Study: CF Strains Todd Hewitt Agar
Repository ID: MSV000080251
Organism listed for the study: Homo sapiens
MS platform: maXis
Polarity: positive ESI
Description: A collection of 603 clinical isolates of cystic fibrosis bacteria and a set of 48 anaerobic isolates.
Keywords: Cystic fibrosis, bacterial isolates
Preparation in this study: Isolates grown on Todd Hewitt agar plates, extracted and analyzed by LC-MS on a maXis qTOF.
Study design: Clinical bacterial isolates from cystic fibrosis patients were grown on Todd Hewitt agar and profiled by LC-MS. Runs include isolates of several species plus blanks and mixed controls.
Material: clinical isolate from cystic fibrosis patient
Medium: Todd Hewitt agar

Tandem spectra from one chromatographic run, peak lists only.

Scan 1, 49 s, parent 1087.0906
120.0793 5
166.0869 18
188.0701 5
744.7501 9
922.0121 100
922.1273 9
923.0179 32
923.1757 12
924.0167 9

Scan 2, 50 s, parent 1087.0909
120.0795 7
166.0852 22
204.0450 6
328.1303 5
720.1638 7
922.0117 100
923.0178 20
923.2540 7

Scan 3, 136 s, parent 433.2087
84.9597 7
95.0843 8
115.0725 7
130.0510 7
133.0626 8
133.0832 7
142.0612 7
144.0847 7
146.0604 24
147.0661 8
157.0764 7
159.0917 16
160.0968 8
176.1017 8
180.0410 10
187.0429 7
187.1000 7
188.0709 100
188.1057 10
189.0724 21
195.0270 8
199.0901 7
200.1518 8
201.1176 8
203.1035 13
205.1008 29
215.1415 12
217.1188 20
218.1270 9
227.0798 7
244.1300 8
261.0868 7
266.0958 9
268.0515 7
274.0604 8
395.1969 13

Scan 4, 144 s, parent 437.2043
67.0353 9
86.0958 8
96.0462 8
110.0712 11
113.1083 9
120.0860 8
122.1623 12
127.0461 9
127.0797 9
129.1001 11
136.0759 100
143.1246 9
144.0798 9
146.0624 15
156.0756 25
175.1058 10
183.1240 9
185.0904 11
187.9138 9
188.0755 15
189.0735 16
197.1257 9
203.1033 87
205.1084 10
207.1105 19
207.1556 9
211.1431 9
220.0865 9
221.0992 8
225.0869 9
230.1169 11
249.0577 8
265.1365 9
273.0508 13
283.0478 8
285.1588 11

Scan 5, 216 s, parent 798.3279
51.9920 8
116.0726 20
120.0795 8
129.1025 11
165.0557 9
173.0956 8
183.1483 9
203.0968 20
208.8817 10
212.1014 7
229.1208 12
229.1560 23
230.1103 8
244.1311 8
245.1338 8
285.0951 8
286.1387 9
326.2233 10
341.1766 7
346.1757 8
351.2026 8
374.1792 7
397.1662 9
401.6725 8
411.1905 8
458.2183 9
458.2542 8
459.1815 22
461.2293 7
465.2254 8
712.3168 8
725.9746 7
756.4379 9
782.3698 8
793.3375 10
798.3264 100

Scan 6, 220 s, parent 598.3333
49.0644 8
86.0980 16
102.0541 8
148.0593 8
149.1174 9
166.0865 9
171.0738 11
173.0937 28
177.1046 9
189.0867 26
197.1258 8
201.1203 19
213.1091 11
227.1259 8
229.1570 12
230.1290 10
241.0850 9
244.1248 18
244.1612 8
263.1357 10
268.1646 8
284.1621 8
326.2029 15
360.6980 8
369.1756 17
397.1713 20
400.2395 8
440.1924 8
441.2674 8
510.2821 11
541.2266 15
544.2694 8
565.3251 9
581.3420 9
596.3732 9
598.3318 100

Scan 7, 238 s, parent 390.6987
86.0940 29
110.0684 49
116.0719 38
120.0840 55
126.0603 36
136.0794 31
138.0478 35
143.1179 62
144.1248 34
199.1061 47
217.1337 38
218.1328 29
226.7632 30
227.0992 41
228.1319 32
229.1183 38
229.1558 49
244.1334 33
245.1221 31
247.1241 31
265.1626 31
267.1064 47
285.1193 31
308.6803 31
312.1582 31
332.1656 33
344.1793 100
352.6675 30
359.1668 32
366.1675 42
374.1716 40
382.1694 93
383.1747 42

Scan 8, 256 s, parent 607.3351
116.0752 5
133.0625 3
136.0767 4
155.0789 2
183.1484 4
185.1638 4
212.1134 2
213.0849 7
213.1607 11
217.1343 5
229.1538 4
230.1134 100
231.1173 9
233.1346 2
245.1275 3
247.1300 3
252.1350 4
261.1264 4
263.1372 2
337.2242 11
361.1951 2
365.2213 10
376.2208 4
399.2009 4
473.2738 3
497.2645 2
513.2781 2
528.2725 2
581.3432 6
592.3391 3
593.3544 2
594.3255 8
595.3332 3
596.3151 3

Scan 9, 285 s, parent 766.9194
154.0760 13
199.1102 11
200.1420 11
202.0798 11
205.1148 12
211.1394 11
227.1001 14
228.1181 11
245.1074 18
246.1086 17
264.0273 13
310.1374 12
314.1067 12
323.1265 13
326.2069 11
342.1867 15
344.1805 100
345.1856 24
360.1960 22
381.2151 17
383.2117 14
409.2039 30
410.2100 11
427.2794 12
438.2297 12
472.3051 11
508.2718 41
509.2827 21
554.3373 12
571.3718 11
583.3220 31
607.3422 44
608.3466 22
622.5533 12
635.0101 12
764.4572 12

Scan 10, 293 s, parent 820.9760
86.0976 15
150.9972 13
175.0321 17
183.1616 20
211.1435 43
229.1582 21
244.1316 15
308.1982 14
317.3777 15
360.1897 24
376.2274 15
382.2317 15
436.1307 13
445.2028 14
473.2726 100
474.2766 43
475.3360 15
476.2881 13
487.1389 13
495.2499 14
516.7984 16
572.3416 22
583.3123 13
585.3458 15
621.8839 13
622.3847 13
654.3870 13
687.3271 14
730.3727 15
764.4243 13
764.9630 13
776.1428 18
782.9364 16
818.4680 14
819.3701 13
820.9830 49

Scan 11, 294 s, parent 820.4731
103.0526 23
115.0405 15
183.1403 14
211.1461 18
214.0825 17
285.9417 14
311.2247 17
315.8782 14
360.1916 23
361.1910 26
376.2278 15
377.1615 15
473.2778 100
495.2560 14
496.2729 16
497.2521 15
497.6645 17
543.8987 14
555.0308 15
567.8332 18
572.3480 20
573.3431 29
601.2622 16
630.8699 14
632.8687 20
650.3816 14
686.8953 14
692.9785 15
712.7043 14
720.8846 14
742.0511 17
747.8893 16
780.9028 14
809.9662 14
818.5090 14
820.4642 18

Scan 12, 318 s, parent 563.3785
84.0801 12
123.1157 8
128.0769 10
149.0254 11
152.0155 13
152.9508 10
170.0633 10
179.0051 13
202.1001 11
217.1184 9
237.1323 8
251.1268 11
257.1096 11
258.9394 14
276.9148 10
291.1083 15
293.9473 10
295.1346 9
326.0067 11
331.2103 10
332.9310 9
333.1886 10
356.9818 10
367.2825 10
375.0263 9
378.9981 9
425.2078 8
452.9171 8
460.1292 9
467.1706 9
474.1529 11
486.9120 13
494.2430 10
511.1526 12
561.2402 13
563.3776 100
